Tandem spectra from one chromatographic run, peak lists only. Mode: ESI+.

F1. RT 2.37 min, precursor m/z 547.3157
```text
488.2834 (100.00)
487.2788 (19.93)
444.2557 (1.21)
342.3088 (7.90)
341.3057 (2.45)
146.9816 (4.93)
105.1097 (2.45)
104.1067 (8.65)
86.0978 (1.25)
```

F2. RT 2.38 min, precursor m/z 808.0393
```text
808.0331 (24.72)
546.3517 (100.00)
544.6140 (1.50)
538.3896 (1.42)
487.2791 (17.71)
104.1084 (2.34)
```

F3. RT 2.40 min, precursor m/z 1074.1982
```text
1074.1946 (100.00)
1070.6851 (2.42)
1069.7390 (13.29)
1069.6982 (10.88)
1053.3135 (1.92)
548.3494 (2.60)
547.3587 (6.65)
546.3558 (13.93)
524.3719 (3.48)
487.2835 (8.47)
```

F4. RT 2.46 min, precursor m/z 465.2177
```text
465.2202 (23.36)
403.2139 (7.16)
361.2034 (16.19)
331.1462 (75.83)
299.1211 (7.17)
281.1077 (7.92)
237.1622 (22.31)
235.1477 (100.00)
223.1474 (16.38)
220.1242 (37.82)
```

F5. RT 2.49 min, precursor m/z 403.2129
```text
403.2128 (100.00)
343.7070 (0.59)
343.2277 (2.95)
343.2049 (18.53)
339.2372 (1.17)
339.2131 (6.37)
321.2093 (24.41)
305.2426 (1.11)
```

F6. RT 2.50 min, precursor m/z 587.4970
```text
570.4838 (3.30)
570.4637 (2.20)
569.4161 (2.93)
552.4822 (4.33)
552.4722 (2.89)
534.4568 (7.81)
467.2260 (2.66)
317.2711 (2.74)
305.2449 (100.00)
282.2556 (3.35)
```

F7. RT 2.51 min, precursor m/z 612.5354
```text
595.4939 (56.69)
577.4834 (100.00)
559.4717 (41.63)
435.3461 (18.84)
421.3669 (4.60)
405.3727 (11.61)
391.3571 (11.83)
315.2530 (14.79)
297.2429 (12.71)
279.2317 (33.33)
```

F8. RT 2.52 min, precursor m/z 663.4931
```text
603.4661 (100.00)
381.2324 (8.73)
380.2484 (1.21)
340.2246 (1.07)
339.2204 (25.71)
322.2099 (1.93)
321.2088 (88.53)
```

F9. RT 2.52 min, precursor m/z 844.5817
```text
827.3431 (11.66)
784.4392 (70.63)
702.4285 (8.95)
617.5046 (6.71)
617.4689 (11.19)
589.3429 (100.00)
588.3442 (35.49)
562.3257 (14.95)
184.0699 (12.83)
104.1077 (7.81)
```

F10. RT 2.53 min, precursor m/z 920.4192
```text
920.4168 (100.00)
860.4349 (2.42)
656.2108 (2.27)
656.1689 (30.81)
638.1591 (44.92)
636.1071 (1.23)
612.1967 (1.50)
594.1683 (9.18)
521.1429 (2.55)
498.1411 (1.63)
```

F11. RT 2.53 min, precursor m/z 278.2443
```text
278.2460 (100.00)
261.2560 (3.29)
261.2184 (9.88)
236.0761 (4.17)
218.0718 (4.01)
218.0359 (1.00)
176.0235 (5.86)
158.0115 (46.09)
104.9945 (0.70)
98.9741 (20.75)
```

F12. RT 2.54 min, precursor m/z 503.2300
```text
503.2315 (79.49)
433.1656 (35.09)
433.1420 (21.31)
377.0932 (100.00)
339.2206 (15.52)
323.2170 (10.10)
321.2029 (5.04)
321.0330 (63.85)
241.0629 (17.45)
147.0237 (15.33)
```

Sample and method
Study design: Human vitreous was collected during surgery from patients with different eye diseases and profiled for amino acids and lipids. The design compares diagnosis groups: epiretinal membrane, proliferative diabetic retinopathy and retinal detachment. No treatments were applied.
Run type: pooled QC
Method: positive mode
Dataset: Metabolomics Workbench ST000699 - GNPS - Human vitreous amino acid & lipid analysis
